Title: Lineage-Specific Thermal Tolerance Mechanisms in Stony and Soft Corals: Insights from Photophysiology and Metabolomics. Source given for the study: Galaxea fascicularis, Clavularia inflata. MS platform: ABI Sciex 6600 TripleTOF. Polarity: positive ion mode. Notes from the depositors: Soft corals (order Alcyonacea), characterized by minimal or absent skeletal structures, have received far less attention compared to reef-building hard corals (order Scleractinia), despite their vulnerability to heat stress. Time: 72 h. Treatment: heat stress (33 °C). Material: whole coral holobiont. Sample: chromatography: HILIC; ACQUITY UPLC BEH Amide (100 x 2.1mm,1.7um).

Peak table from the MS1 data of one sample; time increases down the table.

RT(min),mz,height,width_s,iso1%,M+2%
6.42,230.140,8.2e5,19,-,-
6.43,182.079,3.6e6,16,-,-
6.43,246.117,1.3e6,25,-,-
6.43,159.077,1.3e6,15,-,-
6.43,154.061,9.9e5,130,-,-
6.43,341.168,8.2e5,15,-,-
6.44,279.170,1.1e6,5,-,-
6.45,352.160,1.1e6,4,-,-
6.45,205.120,1.0e6,4,-,-
6.46,177.077,2.3e6,117,-,-
6.46,516.975,1.5e6,35,-,-
6.50,136.087,1.8e6,129,-,-
6.50,127.073,1.3e6,4,-,-
6.51,160.106,1.1e6,64,-,-
6.52,144.102,4.7e6,61,-,-
6.52,124.024,3.8e6,19,-,-
6.53,347.145,3.2e6,3,12,-
6.55,200.093,1.3e6,135,-,-
6.57,322.150,4.5e6,5,19,-
6.57,91.050,1.7e6,27,-,-
6.59,126.078,8.6e6,8,-,-
6.59,261.145,5.9e6,3,11,-
6.59,112.062,4.7e6,19,-,-
6.59,131.129,2.5e6,28,-,-
6.59,269.105,2.4e6,13,-,-
6.59,148.087,1.7e6,145,-,-
6.59,187.098,1.3e6,121,-,-
6.59,251.095,1.1e6,13,-,-
6.59,116.071,8.6e5,75,-,-
6.60,137.082,1.2e6,133,-,-
6.61,273.145,3.3e6,3,-,-
6.61,250.128,1.3e6,6,-,-
6.62,268.139,2.0e6,7,-,-
6.62,218.139,1.6e6,3,-,-
6.62,174.103,1.1e6,126,-,-
6.63,297.185,2.1e6,3,-,-
6.63,247.129,1.4e6,5,-,-
6.63,315.196,1.0e6,3,-,-
6.64,204.123,6.9e6,4,9,-
6.66,158.092,3.3e6,11,-,-
6.66,201.123,1.7e6,5,-,-
6.66,175.098,1.7e6,134,-,-
6.66,404.993,1.1e6,17,-,-
6.67,98.060,1.4e6,17,-,-
6.67,483.061,1.0e6,5,-,-
6.69,115.087,1.7e6,7,-,-
6.69,132.113,1.4e6,6,-,-
6.70,72.081,1.3e6,27,-,-
6.72,123.055,1.3e6,74,-,-
6.73,260.172,9.5e5,4,-,-
6.74,306.932,1.1e6,3,-,-
6.74,510.239,1.0e6,15,54,-
6.75,164.921,2.7e6,5,-,-
6.76,126.078,9.2e6,8,-,-
6.76,236.113,4.7e6,7,11,-
6.76,176.093,1.9e6,124,-,-
6.76,315.195,1.1e6,7,-,-
6.76,205.082,9.9e5,9,-,-
6.76,339.111,8.8e5,5,-,-
6.77,382.837,2.1e6,3,-,-
6.77,401.869,1.4e6,3,-,-
6.77,347.145,8.5e5,7,-,-
6.79,142.939,3.6e6,3,-,-
6.79,202.997,3.2e6,5,-,-
6.79,480.792,1.7e6,3,-,-
6.79,502.772,1.6e6,3,-,-
6.79,404.820,1.6e6,4,-,-
6.79,281.920,1.3e6,3,-,-
6.79,376.820,1.3e6,3,-,-
6.79,188.093,1.3e6,118,-,-
6.79,297.897,1.1e6,3,-,-
6.79,524.756,1.1e6,3,-,-
6.79,644.706,1.1e6,3,-,-
6.79,276.964,1.0e6,3,-,-
6.79,160.104,9.0e5,46,-,-
6.79,518.751,8.5e5,5,-,-
6.80,218.975,1.6e6,4,-,-
6.80,426.802,1.3e6,3,-,-
6.80,445.834,1.1e6,5,-,-
6.80,423.851,9.5e5,4,-,-
6.80,187.072,9.3e5,17,-,-
6.80,568.733,8.9e5,6,-,-
6.80,398.802,8.4e5,5,-,-
6.80,300.844,8.3e5,5,-,-
6.80,221.008,8.3e5,4,-,-
6.81,284.870,9.7e6,7,-,-
6.81,546.753,2.8e6,5,-,-
6.81,160.089,1.6e6,4,-,-
6.81,162.103,1.6e6,133,-,-
6.81,540.734,1.1e6,5,-,-
6.82,112.062,5.0e6,17,-,-
6.82,303.902,4.9e6,5,15,12
6.82,524.772,2.9e6,3,-,-
6.82,502.788,2.1e6,3,-,-
6.82,764.662,2.0e6,3,-,-
6.82,128.071,1.9e6,36,-,-
6.82,497.832,1.5e6,3,-,-
6.82,344.929,1.4e6,5,-,-
6.82,808.624,1.4e6,4,-,-
6.82,321.913,1.3e6,5,-,-
6.82,259.937,1.1e6,3,-,-
6.82,759.710,1.1e6,3,-,-
6.82,780.633,1.0e6,5,-,-
6.82,543.802,9.4e5,4,-,-
6.82,537.811,9.2e5,3,-,-
6.82,802.614,8.5e5,5,-,-
6.82,1026.540,8.3e5,3,-,-
6.83,209.048,1.0e7,7,8,5
6.83,162.076,7.2e6,55,-,-
6.83,213.123,4.3e6,6,11,-
6.83,319.880,1.8e6,5,-,-
6.83,565.783,1.1e6,5,-,-
6.83,132.066,1.1e6,35,-,-
6.83,172.087,1.0e6,126,-,-
6.83,214.109,8.8e5,122,-,-
6.84,82.065,2.6e6,68,-,-
6.84,163.098,2.0e6,135,-,-
6.84,389.203,1.4e6,3,-,-
6.84,299.201,1.0e6,10,-,-
6.84,204.087,9.7e5,81,-,-
6.84,701.113,8.5e5,7,-,-
6.85,126.078,8.7e6,13,-,-
6.85,325.884,2.4e6,8,16,17
6.85,165.058,1.8e6,106,-,-
6.86,306.852,2.7e6,10,-,-
6.87,328.834,8.8e5,8,-,-
6.87,347.866,8.6e5,10,-,-
6.87,285.144,8.6e5,4,-,-
6.90,295.129,6.6e6,3,14,-
6.90,491.224,1.3e6,5,-,-
6.91,112.062,4.7e6,5,-,-
6.91,388.843,1.0e6,10,-,-
6.92,264.090,2.1e6,3,-,-
6.96,192.135,1.4e6,26,-,-
6.97,83.061,8.8e6,55,-,-
7.01,131.129,2.0e6,101,-,-
7.01,158.071,1.1e6,139,-,-
7.02,455.117,1.7e6,3,-,-
7.02,452.233,1.3e6,12,22,-
7.04,112.062,4.7e6,6,-,-
7.06,344.984,1.0e6,70,-,-
7.07,126.078,8.5e6,8,-,-
7.07,128.954,1.6e6,44,-,-
7.08,182.079,4.4e6,17,5,-
7.09,329.007,2.2e6,68,-,-
7.09,180.979,8.3e5,116,-,-
7.15,112.062,4.6e6,5,-,-
7.21,568.313,1.1e6,5,59,-
7.22,126.078,7.8e6,4,-,-
7.22,262.982,1.5e6,86,-,-
7.24,247.004,2.6e6,102,-,-
7.26,189.113,8.7e5,130,-,-
7.28,414.197,1.4e6,5,21,-
7.29,313.132,1.4e6,8,-,-
7.30,126.078,8.7e6,7,-,-
7.32,178.108,1.1e6,142,-,-
7.36,611.168,8.3e5,6,-,-
7.39,126.077,8.7e6,3,-,-
7.40,83.061,8.1e6,20,-,-
7.40,112.062,4.7e6,17,-,-
7.46,123.067,1.5e6,134,-,-
7.47,126.078,9.1e6,4,-,-
7.53,247.096,9.8e5,5,-,-
7.58,126.078,8.5e6,5,-,-
7.71,126.078,8.3e6,9,-,-
7.73,112.062,4.5e6,3,-,-
7.74,404.993,1.3e6,103,-,-
7.78,112.062,4.5e6,4,4,-
7.84,112.062,4.5e6,3,-,-
7.88,126.078,8.3e6,5,-,-
7.88,112.062,4.7e6,5,-,-
8.00,112.062,4.8e6,5,-,-
8.02,322.990,1.5e6,169,-,-
8.04,126.078,8.8e6,7,-,-
8.04,112.062,4.7e6,9,-,-
8.04,181.028,3.3e6,209,12,-
8.07,473.169,1.5e6,15,24,-
8.07,389.016,9.3e5,105,-,-
8.10,83.061,7.7e6,72,-,-
8.14,140.002,8.2e6,141,6,-
8.19,112.062,4.4e6,5,-,-
8.19,194.118,1.3e6,217,-,-
8.24,166.051,1.5e6,207,-,-
8.26,277.092,1.3e6,17,29,-
8.27,98.975,1.9e6,181,-,-
8.30,167.049,2.1e6,180,-,-
8.31,112.062,4.2e6,5,5,-
8.35,442.747,1.2e6,5,53,-
8.41,126.078,8.2e6,18,-,-
8.42,124.024,6.4e6,99,-,-
8.50,203.150,2.6e6,33,10,-
8.57,124.024,6.5e6,14,-,-
8.59,126.022,1.0e6,164,-,-
8.59,205.155,9.8e5,27,-,-
8.63,371.265,4.7e6,6,18,-
8.65,112.062,4.2e6,6,5,-
8.67,221.655,3.7e6,5,22,-
8.69,142.035,7.7e6,150,-,-
8.69,124.024,6.5e6,3,-,-
8.75,126.078,8.1e6,10,-,-
